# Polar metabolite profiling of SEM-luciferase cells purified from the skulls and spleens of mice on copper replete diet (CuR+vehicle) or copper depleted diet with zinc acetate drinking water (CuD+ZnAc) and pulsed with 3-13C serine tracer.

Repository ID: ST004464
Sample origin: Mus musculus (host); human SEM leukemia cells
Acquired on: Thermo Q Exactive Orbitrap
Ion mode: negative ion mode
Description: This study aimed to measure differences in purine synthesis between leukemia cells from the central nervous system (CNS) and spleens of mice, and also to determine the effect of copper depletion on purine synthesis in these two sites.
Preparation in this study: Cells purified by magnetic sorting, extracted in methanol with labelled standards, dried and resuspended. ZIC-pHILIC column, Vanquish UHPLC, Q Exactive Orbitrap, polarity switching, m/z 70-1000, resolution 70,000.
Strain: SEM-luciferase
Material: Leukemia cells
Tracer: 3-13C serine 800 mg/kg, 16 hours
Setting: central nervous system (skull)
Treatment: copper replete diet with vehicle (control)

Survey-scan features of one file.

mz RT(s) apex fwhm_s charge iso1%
275.980 192 9.0e7 103 - -
258.095 192 7.1e6 29 - -
139.986 192 5.3e6 95 - -
123.987 192 4.8e6 64 - -
242.982 193 2.4e7 103 - -
231.983 194 2.1e7 104 - -
151.981 195 1.1e7 81 - -
164.018 195 6.7e6 46 - -
139.990 196 3.3e7 24 - -
129.020 196 8.3e6 11 - -
225.997 196 5.9e6 53 - -
812.925 197 1.1e7 39 - -
234.970 197 6.4e6 85 - -
257.872 197 6.2e6 24 - -
261.982 199 3.4e7 102 1 14
201.002 199 1.1e7 98 - -
174.984 199 5.9e6 25 - -
207.983 200 4.7e6 29 - -
189.992 202 7.8e6 72 - -
134.007 202 4.8e6 40 - -
260.981 203 4.9e7 104 - -
261.975 203 8.9e6 59 - -
213.992 204 1.8e7 102 - -
244.974 204 1.4e7 96 - -
350.976 205 3.2e8 104 - -
260.988 205 4.4e7 102 - -
200.018 205 3.6e7 102 - -
258.004 205 6.2e6 29 - -
232.994 205 5.1e6 25 - -
205.975 205 4.4e6 36 - -
110.991 208 1.6e8 15 - -
205.987 208 4.6e7 103 - -
197.978 208 8.5e6 45 - -
257.982 209 4.0e9 104 1 13
138.986 209 5.6e8 104 1 7
229.987 209 2.2e8 103 - -
273.977 209 8.2e7 104 - -
232.974 209 5.6e7 102 - -
138.020 209 3.2e7 38 - -
199.010 209 2.6e7 100 - -
212.984 209 7.8e6 94 - -
306.968 209 5.8e6 32 - -
259.971 209 4.8e6 6 - -
169.992 210 2.3e8 104 - -
303.975 210 6.8e7 103 1 19
198.991 210 2.0e7 100 - -
107.992 210 1.9e7 61 - -
87.885 210 1.8e7 24 - -
216.979 210 1.7e7 99 - -
204.979 210 1.3e7 99 - -
203.995 210 1.1e7 101 - -
277.976 210 1.1e7 99 - -
353.976 210 6.2e6 67 - -
198.002 210 4.5e6 94 - -
188.984 210 4.5e6 67 - -
258.000 211 1.2e7 93 - -
275.973 212 8.1e6 96 - -
257.996 213 2.5e7 18 - -
278.984 213 4.7e6 69 - -
352.972 215 3.0e7 103 - -
227.005 215 2.3e7 103 - -
257.964 216 1.1e7 103 - -
277.996 216 9.0e6 96 - -
175.010 217 8.5e6 91 - -
110.991 218 1.4e8 18 - -
274.980 218 1.4e7 92 - -
233.977 218 4.6e6 64 - -
231.990 219 3.8e7 101 - -
230.991 219 2.8e7 101 - -
394.988 219 1.2e7 38 - -
262.989 219 4.3e6 20 - -
139.990 220 4.0e7 18 - -
201.992 220 9.4e6 94 - -
177.979 220 6.1e6 42 - -
235.978 220 4.6e6 84 - -
218.990 220 4.3e6 98 - -
260.969 222 6.8e6 54 - -
234.985 223 6.7e6 85 - -
351.980 224 4.6e7 104 - -
200.014 224 4.6e6 57 - -
140.982 226 2.7e7 95 - -
258.004 226 5.5e6 17 - -
395.009 226 4.5e6 7 - -
233.982 227 3.7e7 104 - -
257.971 227 3.0e7 104 - -
172.023 227 1.4e7 102 - -
171.015 227 9.5e6 75 - -
170.995 228 1.7e7 100 - -
352.982 228 5.4e6 94 - -
394.753 228 5.1e6 24 - -
226.010 228 4.7e6 65 - -
215.995 230 1.0e7 93 - -
201.021 232 5.3e6 45 - -
236.969 232 4.6e6 87 - -
305.971 233 8.0e6 72 - -
206.990 233 6.6e6 64 - -
164.072 233 6.2e6 24 - -
261.996 234 6.1e6 63 - -
256.975 234 5.4e6 62 - -
246.986 234 4.9e6 68 - -
306.972 235 4.7e6 13 - -
301.012 240 1.0e7 102 - -
395.180 240 5.2e6 59 - -
212.018 240 4.5e6 37 - -
394.758 240 4.3e6 90 - -
795.941 241 6.3e6 53 - -
394.940 242 2.5e7 91 - -
394.988 242 1.2e7 36 - -
398.958 242 7.2e6 49 - -
228.979 244 7.4e6 68 - -
306.968 244 6.6e6 38 - -
257.960 247 6.2e6 18 - -
394.924 247 5.3e6 30 - -
396.962 248 2.7e8 98 - -
110.991 248 1.3e8 7 - -
307.990 248 9.9e7 100 - -
196.979 248 8.1e7 94 2 13
154.985 248 8.0e6 15 - -
214.988 248 6.1e6 57 - -
153.997 249 5.5e8 101 - -
260.993 249 3.8e7 76 - -
155.993 249 2.6e7 99 1 10
395.970 250 5.5e8 98 1 8
199.983 250 1.1e7 101 - -
306.986 251 7.9e8 100 - -
217.987 251 2.2e7 103 - -
87.997 251 1.0e7 56 - -
395.001 251 7.6e6 90 - -
257.870 251 6.0e6 36 - -
395.174 251 4.9e6 24 - -
154.997 251 4.5e6 28 - -
394.966 255 3.4e9 99 - -
790.943 255 9.1e8 61 - -
792.941 255 2.1e8 60 - -
87.885 255 3.4e7 55 - -
794.940 255 2.0e7 65 - -
398.968 255 7.4e6 28 - -
308.982 256 6.7e7 96 - -
308.991 256 9.1e6 99 - -
321.986 256 5.7e6 17 - -
174.002 256 5.5e6 96 - -
791.946 258 3.1e8 61 - -
793.943 258 6.4e7 61 - -
87.884 258 2.3e7 54 - -
791.002 258 8.1e6 41 - -
87.995 258 5.5e6 59 - -
397.965 261 4.5e7 94 - -
394.945 261 2.4e7 84 - -
257.874 261 5.4e6 44 - -
309.986 262 1.1e7 79 - -
98.743 262 5.9e6 92 - -
154.997 262 4.5e6 17 - -
110.991 263 1.4e8 16 - -
276.989 263 4.5e7 79 - -
396.971 263 4.4e7 8 - -
257.996 263 2.6e7 31 - -
171.988 263 1.3e7 101 - -
258.004 263 5.9e6 22 - -
155.001 264 3.8e7 103 1 8
106.996 264 1.3e7 104 - -
154.985 264 7.9e6 21 - -
197.987 265 2.2e8 110 - -
122.991 265 6.0e7 34 - -
139.990 265 3.6e7 30 - -
123.999 265 1.3e7 87 - -
153.993 265 8.7e6 72 - -
138.020 266 3.5e7 68 - -
245.982 266 2.7e7 96 - -
162.002 266 8.4e6 16 - -
228.997 266 8.3e6 23 - -
153.993 266 7.1e6 37 - -
258.094 266 6.4e6 70 - -
138.992 267 4.5e6 10 - -
110.991 269 1.3e8 21 - -
139.990 269 3.2e7 11 1 10
124.994 269 1.1e7 15 - -
153.993 269 5.9e6 14 - -
89.025 270 1.8e7 5 - -
208.974 270 5.2e6 87 - -
228.013 271 2.5e7 116 1 16
272.003 271 8.1e6 37 - -
269.040 271 7.4e6 64 - -
181.992 272 5.2e6 40 - -
130.088 275 2.0e7 27 - -
178.993 275 1.5e7 44 - -
148.994 275 7.0e6 38 - -
812.925 277 1.1e7 65 - -
137.105 278 6.7e6 19 - -
311.170 278 5.3e6 53 - -
89.025 279 2.2e7 10 - -
908.022 279 4.7e6 18 - -
154.985 280 4.4e6 17 - -
89.025 286 2.6e7 8 - -
106.996 286 6.1e6 21 - -
129.020 287 7.3e6 28 - -
257.996 293 7.7e6 25 - -
416.948 295 8.8e6 82 - -
203.083 297 9.3e6 22 1 16
129.020 301 6.8e6 9 - -
148.044 301 4.9e6 24 - -
813.928 301 4.2e6 71 - -
89.025 302 3.4e7 8 - -
110.991 303 3.1e7 9 - -
758.972 303 1.1e7 76 - -
87.885 303 8.6e6 52 - -
87.884 303 5.2e6 7 - -
89.025 310 3.5e7 3 - -
89.025 312 3.3e7 13 - -
177.041 316 8.0e6 23 1 9
142.999 319 8.4e6 7 - -
89.025 321 3.3e7 27 - -
111.009 321 8.5e6 7 - -
99.009 321 7.4e6 9 - -
426.939 326 1.9e7 67 1 16
129.020 327 3.9e7 12 1 6
111.009 327 1.2e7 21 - -
99.009 327 1.2e7 8 - -
190.036 327 7.7e6 25 1 10
85.030 327 4.7e6 7 - -
289.038 327 4.6e6 30 - -
173.010 328 2.8e7 28 1 7
110.991 331 1.4e7 24 - -
142.999 332 2.2e7 14 1 7
233.031 332 1.8e7 29 1 10
112.988 332 1.1e7 24 - -
586.995 332 7.7e6 68 1 28
145.015 332 6.3e6 36 - -
116.072 335 6.1e6 7 - -
409.044 338 4.9e6 25 - -
142.999 343 1.4e7 17 - -
99.009 350 4.9e6 8 1 10
116.072 351 3.5e7 25 1 5
129.020 353 1.7e7 5 - -
89.025 353 1.4e7 8 - -
89.025 359 1.8e7 20 - -
520.965 359 5.7e6 10 1 18
114.056 361 6.3e7 22 1 6
124.992 361 5.2e6 17 - -
142.999 364 7.1e6 30 - -
391.034 366 1.1e7 18 1 14
362.994 367 1.8e7 87 - -
128.036 367 1.1e7 112 - -
275.014 369 1.3e7 107 - -
146.046 369 9.2e6 17 1 10
75.009 369 7.7e6 18 - -
119.035 369 6.0e6 18 - -
101.025 369 5.7e6 49 1 6
364.992 370 1.2e8 16 1 15
321.002 371 5.2e6 14 1 26
274.001 372 1.6e7 9 1 13
152.996 372 6.7e6 16 - -
230.011 372 5.2e6 9 1 10
123.999 372 4.5e6 67 1 6
333.020 373 7.9e6 16 1 18
383.048 373 5.9e6 43 - -
289.030 373 4.3e6 17 1 15
191.020 374 4.4e7 45 - -
129.020 374 4.0e7 43 - -
461.076 374 8.1e6 20 1 16
181.992 374 7.7e6 28 - -
303.037 374 7.5e6 21 1 20
261.062 376 1.2e8 20 1 11
105.020 376 3.7e7 15 1 3
180.067 376 3.6e7 16 1 10
171.030 376 2.3e7 21 - -
99.009 376 5.2e6 70 - -
219.032 376 4.9e6 10 - -
190.094 379 7.1e6 15 - -
145.015 381 4.6e6 34 - -
323.063 382 1.3e7 23 1 13
135.030 384 5.7e6 29 - -
311.170 385 8.6e6 69 - -
138.986 385 8.5e6 20 - -
259.047 386 6.4e6 30 1 9
111.009 392 6.9e6 22 - -
142.999 395 4.9e6 12 - -
94.981 396 9.5e6 21 - -
287.053 400 6.7e6 15 1 14
138.986 400 6.7e6 12 - -
167.022 403 2.5e7 8 1 7
145.015 404 6.7e6 16 - -
325.186 405 1.0e7 67 1 19
138.986 405 5.8e6 26 - -
339.201 405 5.5e6 66 - -
142.999 405 4.9e6 12 - -
255.234 405 4.6e6 62 1 19
94.981 407 1.1e7 10 - -
195.052 407 1.1e7 24 1 7
355.053 408 5.5e6 29 - -
102.056 408 4.9e6 15 1 6
363.039 409 6.3e6 26 1 15
94.981 411 1.1e7 6 - -
153.997 412 3.5e7 38 - -
173.010 412 3.2e7 48 - -
337.059 412 8.4e6 22 1 12
145.015 412 7.2e6 9 - -
106.996 412 6.9e6 52 - -
163.025 413 1.2e8 33 - -
245.044 413 7.3e7 29 1 7
316.992 415 2.8e7 20 - -
211.002 415 1.3e7 18 1 6
165.041 416 4.1e7 37 1 6
103.004 416 2.8e7 25 - -
320.999 416 7.5e6 20 1 9
135.030 417 2.2e8 31 1 5
197.987 417 8.3e7 66 1 8
335.044 417 3.8e7 23 1 11
306.053 417 1.3e7 21 - -
309.064 417 1.1e7 31 1 13
334.048 417 9.7e6 23 - -
164.029 417 6.6e6 33 1 21
142.999 417 5.1e6 12 - -
279.054 418 5.3e7 31 1 8
307.049 418 5.0e7 23 1 10
278.057 418 1.3e7 30 - -
94.981 418 1.3e7 13 - -
129.020 424 2.2e7 14 - -
181.072 427 5.8e6 14 1 8
87.009 427 4.5e6 63 - -
289.996 428 1.5e7 36 1 8
96.970 433 8.5e6 7 - -
309.047 437 8.7e6 15 1 14
281.052 437 6.2e6 13 1 12
103.004 439 1.3e7 9 - -
339.058 439 4.3e6 24 - -
319.049 440 4.6e6 17 1 14
321.050 447 8.5e6 14 1 12
118.051 447 7.6e6 6 - -
175.017 448 4.5e6 25 - -
145.021 453 1.5e7 18 - -
145.061 453 4.4e6 13 - -
291.037 454 1.5e7 13 1 11
145.009 454 1.3e7 14 - -
128.036 454 9.6e6 19 - -
145.007 454 6.6e6 8 - -
145.015 456 2.1e9 21 1 6
115.004 456 6.1e7 27 1 4
180.991 456 3.2e7 18 1 5
71.014 456 5.2e6 17 - -
308.100 456 4.9e6 15 1 14
337.043 456 4.7e6 37 1 13
87.009 457 1.4e7 23 1 4
214.997 457 7.7e6 24 1 9
161.010 457 5.7e6 31 - -
129.020 458 2.3e7 25 - -
99.009 459 8.3e6 39 - -
231.052 461 7.5e6 11 1 8
182.010 461 4.7e6 49 - -
226.997 462 1.1e8 16 1 6
142.999 462 5.3e7 26 1 7
118.051 462 4.9e7 13 1 5
129.020 462 2.8e7 11 - -
154.063 462 1.6e7 11 1 7
323.063 462 6.3e6 22 1 12
105.020 462 4.7e6 86 - -
208.986 463 2.4e7 38 1 8
175.025 464 1.2e9 14 - -
135.030 464 3.5e7 13 - -
292.073 464 3.4e7 18 1 9
242.081 464 3.0e7 18 1 8
211.002 464 8.7e6 14 - -
365.055 464 5.1e6 21 1 18
165.041 465 2.6e8 11 1 5
195.052 465 4.7e7 10 1 7
96.970 465 1.4e7 32 - -
309.064 465 6.1e6 11 - -
255.048 466 1.1e7 14 1 14
338.079 466 7.1e6 10 - -
664.121 466 5.5e6 15 1 37
226.013 466 5.0e6 52 - -
369.086 466 4.3e6 10 - -
339.075 467 2.4e7 10 1 13
349.060 467 8.0e6 19 1 17
311.063 467 4.4e6 9 1 13
339.059 467 4.4e6 24 1 20
96.970 470 1.9e7 7 - -
98.967 470 7.1e6 16 - -
331.073 471 1.3e8 29 - -
333.069 471 5.4e6 26 - -
272.090 472 1.0e7 33 - -
171.007 472 4.6e6 14 - -
168.013 474 7.7e7 8 1 7
255.993 474 2.8e7 11 1 8
212.003 474 8.6e6 13 1 11
402.015 474 5.0e6 11 - -
291.970 474 4.3e6 11 - -
353.055 474 4.3e6 17 - -
88.041 475 2.5e7 11 1 3
332.077 475 1.7e7 27 1 11
96.970 475 1.5e7 11 - -
432.026 475 7.3e6 14 1 17
265.057 475 5.1e6 15 1 9
106.996 475 4.4e6 23 - -
374.115 479 4.3e6 10 1 14
346.057 480 8.0e7 10 1 15
245.031 480 8.5e6 15 1 11
257.982 480 8.2e6 23 - -
94.981 480 7.2e6 19 - -
145.062 482 2.0e7 6 1 6
522.089 483 1.3e7 10 1 23
